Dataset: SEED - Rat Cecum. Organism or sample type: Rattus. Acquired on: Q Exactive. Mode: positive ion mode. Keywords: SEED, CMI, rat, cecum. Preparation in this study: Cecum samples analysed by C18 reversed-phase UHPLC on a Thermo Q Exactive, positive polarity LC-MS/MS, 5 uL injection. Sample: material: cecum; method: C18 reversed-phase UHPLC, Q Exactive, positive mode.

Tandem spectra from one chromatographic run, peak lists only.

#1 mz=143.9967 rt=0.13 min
1) 122.019	430
2) 121.966	67
3) 120.981	58
4) 120.023	412
5) 102.970	155
6) 102.948	75
7) 97.007	134
8) 84.960	999

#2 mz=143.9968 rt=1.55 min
1) 122.019	443
2) 121.966	59
3) 120.024	449
4) 102.970	169
5) 102.013	62
6) 97.007	129
7) 84.960	999

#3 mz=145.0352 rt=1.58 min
1) 122.019	999
2) 121.966	99
3) 104.009	42
4) 97.007	85
5) 84.960	138

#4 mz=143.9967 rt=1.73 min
1) 122.019	512
2) 121.966	56
3) 120.981	54
4) 120.023	445
5) 102.970	159
6) 97.008	167
7) 84.960	999
8) 78.997	49

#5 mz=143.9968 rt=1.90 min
1) 122.019	581
2) 121.966	102
3) 120.981	32
4) 120.023	473
5) 102.970	141
6) 102.013	33
7) 97.008	170
8) 84.960	999
9) 78.997	67

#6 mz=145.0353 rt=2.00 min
1) 122.019	999
2) 121.966	142
3) 97.008	87
4) 84.960	121

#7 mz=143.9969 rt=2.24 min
1) 122.019	716
2) 121.966	120
3) 120.024	661
4) 102.970	174
5) 102.013	66
6) 97.008	219
7) 84.960	999
8) 78.997	59

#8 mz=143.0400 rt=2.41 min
1) 120.024	999
2) 102.971	59
3) 102.013	76
4) 97.008	235
5) 84.960	498
6) 78.997	50

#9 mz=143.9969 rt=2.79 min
1) 122.019	903
2) 121.966	307
3) 120.023	798
4) 102.970	158
5) 102.013	101
6) 97.008	280
7) 84.960	999
8) 78.997	67
9) 62.929	66
10) 60.958	30
11) 56.965	43

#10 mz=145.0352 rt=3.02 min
1) 122.019	999
2) 121.966	233
3) 104.009	36
4) 97.008	87
5) 84.960	71
6) 62.929	56

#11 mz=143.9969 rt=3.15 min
1) 122.019	999
2) 121.966	359
3) 120.981	33
4) 120.023	842
5) 102.970	130
6) 102.013	77
7) 97.007	292
8) 84.960	872
9) 78.997	72

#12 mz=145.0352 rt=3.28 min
1) 122.019	999
2) 121.966	251
3) 117.070	42
4) 103.956	31
5) 97.008	108
6) 84.960	75
7) 78.997	37
8) 62.929	56

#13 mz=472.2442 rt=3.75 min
1) 458.091	33
2) 425.427	31
3) 347.160	228
4) 303.169	300
5) 181.105	39
6) 180.102	999
7) 168.066	40
8) 124.075	57

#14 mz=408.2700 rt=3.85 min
1) 408.274	999
2) 403.884	62
3) 391.299	66
4) 235.299	59
5) 218.931	58
6) 157.101	78
7) 81.003	46
8) 50.898	50

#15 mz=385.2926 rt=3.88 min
1) 385.292	999
2) 367.226	147
3) 349.216	86
4) 257.063	59
5) 110.924	62
6) 91.909	57

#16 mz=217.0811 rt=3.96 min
1) 217.081	853
2) 201.102	74
3) 158.030	79
4) 157.026	999
5) 122.834	50
6) 87.977	54
7) 80.948	116

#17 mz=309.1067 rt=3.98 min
1) 309.107	999
2) 262.112	22
3) 159.039	221

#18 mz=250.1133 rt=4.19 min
1) 250.112	493
2) 194.049	128
3) 182.049	999
4) 69.070	151

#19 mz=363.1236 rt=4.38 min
1) 363.123	999
2) 283.130	184
3) 261.148	127
4) 243.137	42
5) 237.011	26

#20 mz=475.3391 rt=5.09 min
1) 475.339	999
2) 328.393	17
3) 234.128	17
4) 82.945	213
5) 80.948	21

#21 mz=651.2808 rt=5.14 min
1) 366.117	108
2) 365.116	999
3) 359.104	92
4) 347.105	392
5) 333.122	79
6) 253.205	62
7) 180.102	523
8) 86.933	62
9) 62.051	50

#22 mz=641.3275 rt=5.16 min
1) 349.149	112
2) 338.152	31
3) 337.149	706
4) 315.167	200
5) 225.069	58
6) 224.066	999
7) 212.066	324

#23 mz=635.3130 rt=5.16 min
1) 510.224	59
2) 472.550	36
3) 422.288	38
4) 385.144	46
5) 367.154	185
6) 364.133	40
7) 350.148	45
8) 349.143	999
9) 343.139	62
10) 331.136	181
11) 303.051	35
12) 224.060	269
13) 180.101	38
14) 101.971	31

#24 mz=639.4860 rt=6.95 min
1) 539.158	78
2) 363.168	69
3) 357.230	640
4) 340.226	79
5) 339.220	999
6) 321.211	328
7) 299.817	93
8) 101.987	65
9) 91.946	61

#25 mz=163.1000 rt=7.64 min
1) 163.098	895
2) 131.974	353
3) 123.080	41
4) 122.071	45
5) 114.893	33
6) 113.964	999
7) 106.906	31
8) 105.033	55
9) 100.024	36
10) 90.948	56
11) 72.937	233
12) 71.929	47

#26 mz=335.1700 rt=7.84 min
1) 335.166	999
2) 333.151	314
3) 331.133	79
4) 294.797	56
5) 181.878	48
6) 90.948	105
7) 72.937	75

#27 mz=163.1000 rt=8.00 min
1) 163.097	843
2) 131.974	403
3) 123.079	53
4) 113.964	999
5) 112.967	36
6) 107.086	41
7) 105.033	35
8) 90.948	116
9) 81.070	32
10) 72.937	264
11) 71.940	36

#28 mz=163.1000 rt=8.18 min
1) 163.098	999
2) 144.085	29
3) 131.974	398
4) 123.079	54
5) 122.071	105
6) 121.101	39
7) 121.076	39
8) 113.964	941
9) 112.967	45
10) 107.086	45
11) 105.033	39
12) 93.070	35
13) 90.948	121
14) 72.937	354

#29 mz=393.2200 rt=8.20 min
1) 352.192	36
2) 348.193	39
3) 347.188	392
4) 330.181	99
5) 329.177	999
6) 327.161	150
7) 311.166	281
8) 309.151	292
9) 307.136	125
10) 72.937	33

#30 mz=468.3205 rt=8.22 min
1) 468.320	999
2) 319.260	137
3) 159.093	66
4) 144.062	68
5) 63.077	54

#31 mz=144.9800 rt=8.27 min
1) 144.982	37
2) 121.966	999
3) 103.955	125
4) 62.929	175

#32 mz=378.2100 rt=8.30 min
1) 355.192	561
2) 353.179	68
3) 338.186	190
4) 337.219	53
5) 337.182	999
6) 336.173	75
7) 335.997	45
8) 335.165	610
9) 333.154	151
10) 312.772	44
11) 278.768	45
12) 241.991	44
13) 169.202	44
14) 90.948	43

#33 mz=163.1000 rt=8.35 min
1) 163.098	999
2) 136.087	35
3) 131.974	304
4) 123.079	35
5) 122.071	41
6) 121.101	39
7) 113.964	954
8) 107.085	82
9) 95.085	35
10) 90.948	124
11) 81.070	34
12) 72.937	257

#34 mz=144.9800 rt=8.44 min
1) 144.982	41
2) 121.966	999
3) 103.955	117
4) 62.929	196

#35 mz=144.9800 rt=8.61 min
1) 144.982	45
2) 121.966	999
3) 103.955	120
4) 62.929	212

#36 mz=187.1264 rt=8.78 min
1) 187.123	999
2) 122.964	549
3) 89.026	68
4) 88.022	788
5) 83.086	116

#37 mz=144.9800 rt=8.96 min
1) 144.982	36
2) 121.966	999
3) 103.955	129
4) 62.929	190

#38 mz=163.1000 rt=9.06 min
1) 163.097	999
2) 140.972	24
3) 131.974	259
4) 123.079	29
5) 122.096	30
6) 122.071	111
7) 113.964	762
8) 90.948	107
9) 72.937	235

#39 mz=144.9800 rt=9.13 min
1) 144.982	38
2) 121.966	999
3) 103.955	137
4) 62.929	204

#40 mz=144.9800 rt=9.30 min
1) 144.982	46
2) 121.966	999
3) 103.955	147
4) 62.929	190

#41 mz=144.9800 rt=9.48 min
1) 144.982	40
2) 121.966	999
3) 103.956	145
4) 62.929	183

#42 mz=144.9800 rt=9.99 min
1) 121.966	999
2) 103.955	148
3) 62.929	167

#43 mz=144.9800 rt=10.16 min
1) 144.982	46
2) 121.966	999
3) 103.956	169
4) 62.929	217

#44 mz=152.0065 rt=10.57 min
1) 126.109	113
2) 115.964	156
3) 97.010	571
4) 89.002	215
5) 88.004	999
6) 57.034	121

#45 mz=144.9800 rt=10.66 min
1) 121.966	999
2) 103.956	154
3) 62.929	194

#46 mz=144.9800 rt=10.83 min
1) 144.982	37
2) 121.966	999
3) 103.955	115
4) 62.929	200

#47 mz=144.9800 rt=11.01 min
1) 144.982	33
2) 121.966	999
3) 103.955	172
4) 62.929	201

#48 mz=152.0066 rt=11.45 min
1) 115.964	95
2) 100.014	104
3) 97.010	678
4) 88.004	999

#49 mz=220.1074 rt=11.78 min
1) 220.107	146
2) 202.097	50
3) 179.092	52
4) 178.133	210
5) 178.096	71
6) 177.113	161
7) 161.107	165
8) 161.071	47
9) 156.969	999
10) 138.959	372
11) 137.106	57
12) 113.964	156
13) 87.977	162
14) 72.937	49
